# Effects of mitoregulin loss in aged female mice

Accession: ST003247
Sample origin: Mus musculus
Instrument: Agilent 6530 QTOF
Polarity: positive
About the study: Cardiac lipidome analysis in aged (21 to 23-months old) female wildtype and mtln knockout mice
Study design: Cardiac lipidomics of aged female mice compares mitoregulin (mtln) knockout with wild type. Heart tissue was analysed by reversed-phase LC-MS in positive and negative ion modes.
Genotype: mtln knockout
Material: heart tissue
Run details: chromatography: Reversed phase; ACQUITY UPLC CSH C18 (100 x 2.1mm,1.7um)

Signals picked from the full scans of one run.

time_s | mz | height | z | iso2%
196 | 673.439 | 2.5e3 | - | -
197 | 505.079 | 2.9e3 | - | -
197 | 716.356 | 5.8e3 | 1 | 46
197 | 504.831 | 4.5e3 | - | -
197 | 445.975 | 2.6e3 | - | -
201 | 200.164 | 2.2e4 | 1 | -
201 | 216.159 | 3.3e3 | - | -
201 | 183.137 | 2.3e3 | - | -
201 | 397.248 | 1.9e3 | - | -
201 | 163.112 | 1.8e3 | - | -
201 | 199.166 | 1.7e3 | - | -
202 | 198.148 | 9.6e3 | - | -
202 | 576.332 | 7.2e3 | 1 | -
202 | 464.409 | 4.3e3 | 1 | -
202 | 193.145 | 2.1e3 | - | -
202 | 553.257 | 1.6e3 | 1 | -
202 | 604.364 | 1.5e4 | 1 | 11
202 | 634.412 | 8.7e3 | 1 | 8
202 | 630.379 | 5.1e3 | 1 | -
202 | 1078.565 | 4.3e3 | 1 | 32
202 | 397.202 | 2.5e3 | - | -
202 | 648.386 | 1.9e3 | - | -
202 | 646.418 | 1.7e3 | - | -
203 | 300.289 | 5.8e3 | 1 | -
204 | 317.144 | 2.6e3 | - | -
204 | 702.535 | 2.0e3 | - | -
204 | 331.161 | 1.7e3 | - | -
206 | 228.196 | 1.7e4 | 1 | -
206 | 244.190 | 8.5e3 | 1 | -
206 | 226.180 | 7.2e3 | - | -
206 | 250.178 | 4.8e3 | - | -
206 | 221.174 | 3.3e3 | - | -
206 | 229.197 | 3.0e3 | - | -
206 | 658.506 | 2.8e3 | 1 | -
206 | 831.490 | 2.6e3 | 2 | -
206 | 617.388 | 2.2e3 | - | -
207 | 616.051 | 2.1e4 | 3 | -
207 | 923.572 | 1.3e4 | 2 | -
207 | 462.542 | 5.7e3 | - | -
207 | 462.291 | 4.8e3 | 2 | -
207 | 614.483 | 3.0e3 | 1 | -
207 | 555.007 | 2.3e3 | - | -
207 | 266.171 | 2.3e3 | - | -
207 | 453.179 | 1.9e3 | - | -
208 | 651.491 | 4.7e3 | 1 | -
208 | 462.792 | 3.2e3 | - | -
209 | 476.322 | 4.3e3 | - | -
209 | 570.457 | 2.8e3 | - | -
209 | 440.416 | 1.9e3 | - | -
209 | 562.327 | 9.7e3 | - | -
209 | 1069.713 | 3.9e3 | 1 | -
209 | 614.340 | 3.8e3 | 1 | -
210 | 530.380 | 6.5e3 | - | -
210 | 104.107 | 3.8e3 | - | -
210 | 1047.735 | 3.1e3 | 1 | -
210 | 563.338 | 2.6e3 | - | -
210 | 598.379 | 2.0e3 | - | -
211 | 355.366 | 2.4e3 | - | -
211 | 452.378 | 2.3e3 | - | -
211 | 572.485 | 1.7e3 | - | -
212 | 482.403 | 3.6e3 | 1 | -
212 | 731.590 | 1.8e3 | 1 | -
213 | 216.159 | 2.1e4 | 1 | -
213 | 737.564 | 1.2e4 | 1 | 17
213 | 403.352 | 1.0e4 | 1 | -
213 | 222.131 | 8.9e3 | - | -
213 | 715.583 | 6.6e3 | 1 | 14
213 | 457.400 | 5.9e3 | - | -
213 | 183.137 | 4.4e3 | 1 | -
213 | 334.273 | 3.1e3 | 1 | -
213 | 402.332 | 3.1e3 | - | -
213 | 438.378 | 3.1e3 | - | -
213 | 199.146 | 2.8e3 | - | -
213 | 163.111 | 2.8e3 | - | -
213 | 181.124 | 2.5e3 | - | -
213 | 192.136 | 2.1e3 | - | -
213 | 417.358 | 1.9e3 | - | -
213 | 507.332 | 1.9e3 | - | -
214 | 445.399 | 2.1e4 | 1 | 6
214 | 396.250 | 1.6e4 | 1 | 10
214 | 198.149 | 1.2e4 | - | -
214 | 459.415 | 1.1e4 | 1 | -
214 | 193.143 | 6.9e3 | - | -
214 | 135.117 | 3.6e3 | - | -
214 | 238.138 | 3.5e3 | - | -
214 | 170.154 | 2.2e3 | - | -
214 | 180.138 | 1.8e3 | - | -
214 | 165.126 | 1.7e3 | - | -
214 | 221.120 | 3.7e3 | - | -
214 | 574.373 | 2.6e3 | 2 | -
214 | 153.127 | 2.2e3 | - | -
215 | 382.368 | 1.6e4 | 1 | -
215 | 394.351 | 2.1e3 | - | -
216 | 395.245 | 6.1e3 | 3 | -
216 | 720.783 | 2.2e3 | - | -
216 | 1183.711 | 8.9e3 | 1 | 58
216 | 338.341 | 3.3e3 | - | -
216 | 361.232 | 2.3e3 | - | -
217 | 326.305 | 4.8e3 | - | -
217 | 378.335 | 2.9e3 | - | -
218 | 381.299 | 1.4e4 | 1 | -
218 | 427.305 | 1.2e4 | - | -
218 | 256.263 | 8.8e3 | 1 | -
218 | 505.385 | 3.6e3 | 1 | -
218 | 422.346 | 2.5e3 | - | -
218 | 327.306 | 1.8e3 | - | -
218 | 223.119 | 1.8e3 | - | -
218 | 490.378 | 1.6e3 | - | -
219 | 546.434 | 2.4e4 | 1 | 9
219 | 497.288 | 1.7e4 | 1 | 14
219 | 504.389 | 1.2e4 | - | -
219 | 560.452 | 1.0e4 | 1 | 8
219 | 399.312 | 7.1e3 | - | -
219 | 558.437 | 6.5e3 | 1 | -
219 | 465.339 | 6.0e3 | - | -
219 | 549.331 | 3.6e3 | - | -
219 | 532.419 | 2.7e3 | 1 | -
219 | 550.382 | 2.6e3 | 1 | -
219 | 454.325 | 2.3e3 | - | -
219 | 518.394 | 2.2e3 | - | -
219 | 748.957 | 2.1e3 | 2 | -
219 | 466.349 | 1.8e3 | - | -
219 | 500.308 | 1.8e3 | - | -
219 | 413.327 | 1.7e3 | - | -
219 | 708.955 | 1.3e4 | 2 | -
219 | 503.351 | 2.7e3 | - | -
219 | 472.973 | 2.2e3 | 3 | -
219 | 484.323 | 2.0e3 | - | -
219 | 608.393 | 1.9e3 | - | -
219 | 721.119 | 1.7e3 | - | -
220 | 720.450 | 1.9e3 | - | -
220 | 1416.899 | 1.6e3 | 1 | -
221 | 1117.612 | 1.4e4 | 1 | 24
221 | 1290.629 | 6.6e3 | 1 | 31
221 | 1360.705 | 6.5e3 | 1 | 36
221 | 1295.581 | 4.2e3 | 1 | -
221 | 711.399 | 2.9e3 | 1 | -
221 | 1112.656 | 2.8e3 | 1 | -
221 | 681.345 | 2.0e3 | - | -
221 | 994.595 | 2.0e3 | 1 | 49
221 | 1016.576 | 1.8e3 | - | -
221 | 682.365 | 1.3e4 | 1 | 11
221 | 675.262 | 7.6e3 | 1 | 17
221 | 736.410 | 7.0e3 | 1 | -
221 | 1374.722 | 3.3e3 | 1 | -
221 | 752.441 | 2.7e3 | 1 | 39
221 | 643.315 | 2.3e3 | - | -
221 | 588.366 | 2.2e3 | - | -
221 | 668.350 | 2.0e3 | - | -
221 | 446.307 | 1.9e3 | - | -
221 | 1012.616 | 1.8e3 | - | -
222 | 531.674 | 1.6e3 | 3 | -
224 | 738.965 | 3.2e3 | - | -
224 | 1001.560 | 3.1e3 | 1 | -
224 | 306.204 | 2.0e3 | - | -
224 | 410.270 | 1.9e3 | - | -
224 | 351.246 | 1.7e3 | - | -
224 | 238.216 | 1.7e3 | - | -
224 | 634.758 | 6.5e3 | 3 | -
224 | 265.253 | 2.2e3 | - | -
224 | 410.020 | 1.8e3 | - | -
225 | 365.267 | 2.4e4 | 1 | -
225 | 283.264 | 2.2e4 | 1 | -
225 | 343.286 | 9.9e3 | 1 | -
225 | 803.008 | 8.5e3 | 2 | -
225 | 535.676 | 5.9e3 | 3 | -
225 | 476.821 | 1.7e3 | - | -
226 | 818.525 | 6.5e3 | 2 | -
226 | 674.463 | 3.7e3 | 1 | -
226 | 679.418 | 3.0e3 | - | -
226 | 999.536 | 2.1e3 | 1 | -
226 | 349.290 | 1.9e3 | - | -
226 | 541.045 | 1.7e3 | - | -
226 | 546.020 | 8.2e3 | 1 | -
226 | 546.687 | 6.8e3 | 3 | -
226 | 500.276 | 5.9e3 | 2 | -
226 | 563.355 | 2.3e3 | - | -
226 | 804.600 | 2.1e3 | - | -
226 | 547.108 | 2.0e3 | - | -
227 | 431.338 | 9.6e3 | - | -
227 | 413.328 | 7.2e3 | 1 | -
227 | 469.294 | 7.0e3 | 1 | -
227 | 437.346 | 3.9e3 | - | -
227 | 441.782 | 3.1e3 | - | -
227 | 476.571 | 2.6e3 | - | -
227 | 758.463 | 2.1e3 | - | -
227 | 760.577 | 2.0e3 | 1 | -
227 | 541.360 | 1.7e3 | - | -
228 | 356.350 | 5.6e3 | - | -
228 | 399.393 | 3.9e3 | - | -
228 | 806.646 | 3.0e3 | 1 | -
229 | 493.320 | 1.9e3 | - | -
229 | 569.356 | 1.7e3 | - | -
229 | 239.223 | 1.7e3 | - | -
229 | 455.456 | 1.8e4 | 1 | -
229 | 317.145 | 2.8e3 | - | -
229 | 395.361 | 2.8e3 | - | -
229 | 716.549 | 2.8e3 | 1 | -
229 | 132.078 | 2.5e3 | - | -
229 | 758.793 | 2.2e3 | 3 | -
229 | 563.551 | 2.2e3 | - | -
229 | 303.129 | 2.0e3 | - | -
229 | 385.275 | 1.8e3 | - | -
229 | 240.150 | 1.7e3 | - | -
230 | 700.405 | 7.2e3 | 1 | -
230 | 392.294 | 7.0e3 | 1 | -
230 | 212.200 | 5.8e3 | - | -
230 | 358.366 | 4.4e3 | 1 | -
230 | 672.519 | 3.8e3 | 1 | -
230 | 729.648 | 3.8e3 | 1 | -
230 | 261.131 | 2.6e3 | - | -
230 | 427.422 | 2.6e3 | - | -
230 | 460.284 | 2.4e3 | - | -
230 | 644.091 | 1.9e3 | - | -
230 | 338.332 | 1.9e3 | - | -
230 | 225.209 | 1.7e3 | - | -
231 | 360.344 | 3.1e3 | - | -
231 | 460.290 | 2.2e3 | - | -
231 | 351.246 | 1.8e3 | - | -
231 | 628.498 | 3.9e3 | - | -
231 | 263.179 | 3.4e3 | - | -
231 | 805.973 | 2.5e3 | 2 | -
231 | 635.423 | 2.4e3 | - | -
231 | 770.484 | 2.0e3 | - | -
231 | 505.336 | 1.9e3 | - | -
232 | 725.467 | 3.0e3 | - | -
232 | 636.418 | 1.8e3 | - | -
232 | 814.500 | 1.8e3 | - | -
232 | 404.340 | 1.8e3 | - | -
233 | 331.284 | 2.4e4 | 1 | -
233 | 584.468 | 4.2e3 | 1 | -
233 | 503.323 | 4.2e3 | - | -
233 | 313.274 | 4.1e3 | - | -
233 | 394.289 | 3.8e3 | 1 | -
233 | 951.131 | 2.0e3 | 2 | -
233 | 787.525 | 1.8e3 | 2 | -
234 | 353.266 | 2.2e4 | 1 | -
234 | 683.543 | 1.7e4 | 1 | 12
234 | 437.195 | 1.3e4 | 1 | -
234 | 348.310 | 1.1e4 | - | -
234 | 691.529 | 3.4e3 | 1 | -
234 | 467.337 | 3.1e3 | - | -
234 | 140.068 | 2.9e3 | - | -
234 | 427.349 | 1.9e3 | - | -
234 | 363.256 | 1.9e3 | - | -
234 | 214.179 | 1.8e3 | - | -
234 | 384.344 | 1.8e3 | - | -
234 | 768.512 | 1.7e3 | - | -
234 | 485.361 | 1.7e3 | - | -
234 | 531.277 | 1.6e4 | 1 | -
234 | 540.438 | 5.3e3 | 1 | -
234 | 767.492 | 4.4e3 | - | -
234 | 330.336 | 3.2e3 | - | -
234 | 366.334 | 2.3e3 | - | -
234 | 881.561 | 2.0e3 | 2 | -
234 | 388.318 | 1.9e3 | - | -
235 | 496.420 | 4.9e3 | - | -
235 | 553.257 | 4.7e3 | 1 | -
235 | 344.231 | 3.2e3 | - | -
236 | 538.387 | 9.0e3 | 1 | -
236 | 380.351 | 3.8e3 | - | -
236 | 422.397 | 3.5e3 | - | -
236 | 547.115 | 3.5e3 | 2 | -
236 | 402.336 | 2.6e3 | - | -
236 | 488.307 | 2.2e3 | - | -
236 | 546.863 | 2.2e3 | - | -
236 | 452.393 | 5.1e3 | - | -
236 | 256.176 | 3.4e3 | - | -
236 | 729.151 | 3.1e3 | 3 | -
236 | 607.466 | 2.1e3 | - | -
236 | 567.472 | 2.0e3 | - | -
236 | 576.350 | 1.6e3 | - | -
237 | 549.353 | 3.0e3 | - | -
237 | 942.581 | 2.1e3 | 1 | 50
237 | 238.100 | 2.1e3 | - | -
237 | 471.795 | 1.9e3 | - | -
237 | 597.390 | 1.8e3 | - | -
237 | 353.329 | 1.8e3 | - | -
238 | 504.387 | 9.7e3 | 1 | 13
238 | 575.624 | 4.2e3 | 2 | -
238 | 587.708 | 3.1e3 | 3 | -
238 | 487.349 | 1.9e3 | - | -
239 | 308.295 | 1.7e4 | 1 | -
239 | 575.874 | 3.0e3 | - | -
239 | 546.865 | 2.8e3 | - | -
239 | 728.816 | 2.6e3 | 1 | -
239 | 619.501 | 2.5e3 | 1 | -
239 | 317.143 | 2.2e3 | - | -
239 | 525.690 | 2.2e3 | - | -
239 | 225.208 | 1.8e3 | - | -
239 | 254.211 | 5.3e3 | - | -
239 | 405.279 | 3.6e3 | - | -
239 | 766.827 | 3.5e3 | 3 | -
239 | 441.789 | 3.2e3 | - | -
239 | 375.249 | 3.2e3 | - | -
239 | 649.067 | 2.9e3 | 3 | -
239 | 554.174 | 2.9e3 | - | -
239 | 881.057 | 2.2e3 | - | -
239 | 555.374 | 1.8e3 | - | -
240 | 256.227 | 2.1e4 | 1 | -
240 | 261.130 | 2.3e3 | - | -
240 | 553.368 | 2.2e3 | - | -
240 | 643.757 | 1.9e3 | - | -
241 | 587.374 | 3.0e3 | - | -
241 | 682.440 | 2.4e3 | 2 | -
241 | 210.178 | 7.5e3 | - | -
241 | 822.513 | 4.2e3 | - | -
241 | 476.070 | 4.0e3 | - | -
241 | 170.151 | 2.4e3 | - | -
241 | 490.448 | 2.0e3 | - | -
241 | 427.281 | 1.9e3 | - | -
241 | 137.095 | 1.7e3 | - | -
241 | 767.832 | 1.7e3 | - | -
242 | 175.148 | 2.6e4 | 1 | -
242 | 209.158 | 2.4e4 | - | -
242 | 198.184 | 1.7e4 | - | -
242 | 368.315 | 1.6e4 | 1 | -
242 | 173.131 | 1.6e4 | 1 | -
242 | 191.143 | 1.4e4 | 1 | -
242 | 629.510 | 1.4e4 | 1 | 13
242 | 392.334 | 9.7e3 | 1 | -
242 | 402.321 | 9.1e3 | 1 | -
242 | 430.364 | 8.9e3 | - | -
242 | 445.393 | 8.7e3 | - | -
242 | 486.434 | 7.4e3 | - | -
242 | 109.100 | 7.2e3 | - | -
242 | 163.147 | 6.5e3 | - | -
242 | 406.294 | 6.3e3 | 1 | -
242 | 242.175 | 5.3e3 | - | -
242 | 476.320 | 4.9e3 | - | -
242 | 352.320 | 4.8e3 | - | -
242 | 444.380 | 4.4e3 | - | -
242 | 214.179 | 4.1e3 | - | -
242 | 107.084 | 4.0e3 | - | -
242 | 286.238 | 3.8e3 | - | -
242 | 234.203 | 3.8e3 | - | -
242 | 149.132 | 3.2e3 | - | -
242 | 151.145 | 3.2e3 | - | -
242 | 476.434 | 3.1e3 | - | -
242 | 133.093 | 3.0e3 | - | -
242 | 111.080 | 2.9e3 | - | -
242 | 147.115 | 2.9e3 | - | -
242 | 776.651 | 2.9e3 | - | -
242 | 181.159 | 2.8e3 | - | -
242 | 165.162 | 2.4e3 | - | -
242 | 800.526 | 2.0e3 | 1 | -
242 | 129.090 | 2.0e3 | - | -
242 | 123.115 | 2.0e3 | - | -
242 | 141.090 | 1.9e3 | - | -
242 | 233.197 | 1.9e3 | - | -
242 | 613.512 | 1.9e3 | - | -
242 | 243.184 | 1.8e3 | - | -
242 | 131.085 | 1.7e3 | - | -
242 | 121.103 | 1.7e3 | - | -
243 | 518.369 | 2.3e4 | 1 | -
243 | 485.322 | 3.1e3 | - | -
243 | 823.530 | 3.0e3 | - | -
243 | 718.553 | 2.1e3 | - | -
243 | 521.291 | 1.5e4 | 1 | -
243 | 523.308 | 1.5e4 | - | -
243 | 710.779 | 1.4e4 | 3 | -
243 | 466.425 | 1.4e4 | 1 | -
243 | 333.236 | 9.6e3 | 1 | -
243 | 533.337 | 6.7e3 | - | -
243 | 588.440 | 5.1e3 | 1 | -
243 | 1065.162 | 4.4e3 | 2 | -
243 | 575.373 | 3.1e3 | - | -
243 | 602.462 | 2.8e3 | 1 | -
243 | 533.839 | 2.0e3 | - | -
243 | 711.783 | 2.0e3 | - | -
244 | 221.111 | 6.0e3 | - | -
244 | 533.086 | 5.4e3 | 2 | -
245 | 1050.656 | 2.2e4 | 1 | 23
245 | 1072.637 | 9.2e3 | 1 | 28
245 | 261.140 | 3.5e3 | - | -
246 | 609.275 | 1.5e4 | 1 | -
246 | 553.212 | 1.3e4 | 1 | -
246 | 687.319 | 1.1e4 | 1 | -
246 | 665.335 | 8.1e3 | 1 | -
246 | 738.429 | 5.7e3 | - | -
246 | 764.443 | 3.8e3 | 1 | -
246 | 739.448 | 3.5e3 | - | -
246 | 384.780 | 3.1e3 | - | -
246 | 703.292 | 2.9e3 | - | -
246 | 730.560 | 1.9e3 | - | -
246 | 780.474 | 1.9e3 | - | -
246 | 550.351 | 1.7e3 | - | -
246 | 256.227 | 2.1e4 | 1 | -
246 | 254.211 | 7.0e3 | - | -
246 | 465.315 | 5.6e3 | - | -
246 | 981.473 | 4.3e3 | 1 | -
246 | 967.458 | 3.9e3 | - | -
246 | 460.274 | 2.6e3 | - | -
246 | 445.972 | 2.4e3 | - | -
247 | 486.449 | 2.3e4 | - | -
247 | 272.223 | 8.7e3 | 1 | -
247 | 384.320 | 3.2e3 | - | -
247 | 583.880 | 2.6e3 | - | -
247 | 572.348 | 1.9e3 | - | -
247 | 303.128 | 1.9e3 | - | -
